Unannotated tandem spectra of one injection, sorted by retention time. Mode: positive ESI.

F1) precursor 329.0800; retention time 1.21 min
(96.8757; 2)
(97.0287; 2)
(118.0863; 8)
(167.0316; 48)
(185.0422; 5)
(197.0924; 3)
(223.1437; 2)
(226.8941; 4)
(251.1035; 2)
(264.8728; 5)
(279.1324; 4)
(282.8838; 4)
(297.1418; 11)
(311.1238; 3)
(329.0839; 100)

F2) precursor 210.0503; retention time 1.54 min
(87.0439; 2)
(103.0391; 4)
(116.9663; 3)
(121.0649; 2)
(144.9608; 5)
(150.0552; 6)
(164.0709; 2)
(164.1070; 2)
(175.2281; 2)
(178.0502; 2)
(192.0658; 2)
(192.1013; 3)
(210.0503; 100)

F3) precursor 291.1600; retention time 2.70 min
(84.0446; 3)
(86.0966; 3)
(114.0556; 2)
(132.0656; 55)
(142.0502; 2)
(181.0970; 12)
(182.1011; 27)
(195.1124; 9)
(196.0962; 5)
(213.1241; 16)
(227.1395; 13)
(241.1192; 2)
(245.0927; 3)
(246.0979; 11)
(259.1289; 37)
(273.1162; 4)
(273.1447; 100)

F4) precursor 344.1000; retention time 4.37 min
(106.0615; 3)
(113.1075; 3)
(118.0868; 4)
(134.0448; 6)
(141.1024; 41)
(142.0866; 3)
(169.0971; 15)
(180.0267; 4)
(198.0753; 4)
(202.0753; 4)
(211.1079; 76)
(212.1105; 4)
(225.1230; 4)
(252.0485; 5)
(253.2980; 3)
(284.0742; 52)
(316.0716; 4)
(334.0812; 11)
(344.0953; 100)

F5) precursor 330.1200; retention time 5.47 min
(79.9919; 2)
(86.0966; 17)
(132.1017; 7)
(252.0846; 5)
(268.0740; 3)
(284.1107; 4)
(298.0894; 32)
(312.0469; 3)
(312.1060; 19)
(330.1160; 100)

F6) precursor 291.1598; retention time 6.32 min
(137.1234; 3)
(144.0803; 3)
(189.1100; 5)
(195.8113; 2)
(196.0773; 3)
(214.0863; 11)
(231.1133; 17)
(234.1017; 2)
(245.1198; 3)
(291.1568; 100)

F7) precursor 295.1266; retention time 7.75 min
(84.0539; 1)
(90.9767; 3)
(127.0367; 25)
(153.9605; 2)
(189.0636; 12)
(191.0793; 26)
(223.1080; 3)
(261.1764; 2)
(263.1008; 9)
(295.1266; 100)

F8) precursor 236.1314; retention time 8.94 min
(120.0808; 100)
(159.0653; 17)
(166.0863; 57)
(190.1230; 4)

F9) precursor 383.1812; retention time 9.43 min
(156.0292; 91)
(224.0919; 100)
(269.1131; 24)
(383.1785; 10)

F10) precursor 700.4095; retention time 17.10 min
(95.0853; 4)
(97.1013; 3)
(100.9574; 3)
(123.1171; 6)
(133.1017; 4)
(136.9043; 3)
(159.1171; 5)
(161.1331; 5)
(163.0606; 5)
(198.0975; 3)
(215.0266; 4)
(215.1805; 8)
(281.2261; 12)
(283.2423; 5)
(297.2534; 3)
(318.0720; 3)
(321.2580; 4)
(323.2742; 4)
(341.3069; 18)
(394.0909; 4)
(399.7910; 3)
(405.3514; 61)
(423.3617; 8)
(503.3192; 100)
(554.8604; 3)

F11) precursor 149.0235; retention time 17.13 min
(121.0284; 17)
(149.0236; 100)

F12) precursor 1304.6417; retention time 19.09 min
(337.0229; 15)
(388.2742; 4)
(393.0885; 6)
(469.1186; 6)
(525.1790; 23)
(581.2411; 63)
(601.9946; 4)
(637.3063; 100)
(668.3460; 9)
(719.0411; 4)
(855.3658; 4)
(1075.4294; 4)

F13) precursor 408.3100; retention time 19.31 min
(81.0187; 74)
(94.0265; 34)
(108.0421; 7)
(113.0083; 9)
(122.0577; 4)
(136.0732; 8)
(150.0889; 14)
(164.1045; 15)
(178.1202; 13)
(192.1364; 8)
(206.1514; 13)
(220.1665; 3)
(236.1621; 24)
(248.1613; 7)
(250.1778; 100)
(251.7868; 2)
(266.1731; 22)
(267.3296; 2)
(406.2945; 3)

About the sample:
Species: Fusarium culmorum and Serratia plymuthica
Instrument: Q-Exactive
Preparation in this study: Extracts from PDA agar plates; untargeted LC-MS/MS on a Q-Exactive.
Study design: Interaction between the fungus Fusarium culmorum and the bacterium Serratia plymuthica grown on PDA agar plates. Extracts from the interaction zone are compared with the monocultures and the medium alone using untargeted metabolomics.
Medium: PDA agar
Treatment: co-culture interaction zone
Title: Fusarium - Serratia Interaction
Tags: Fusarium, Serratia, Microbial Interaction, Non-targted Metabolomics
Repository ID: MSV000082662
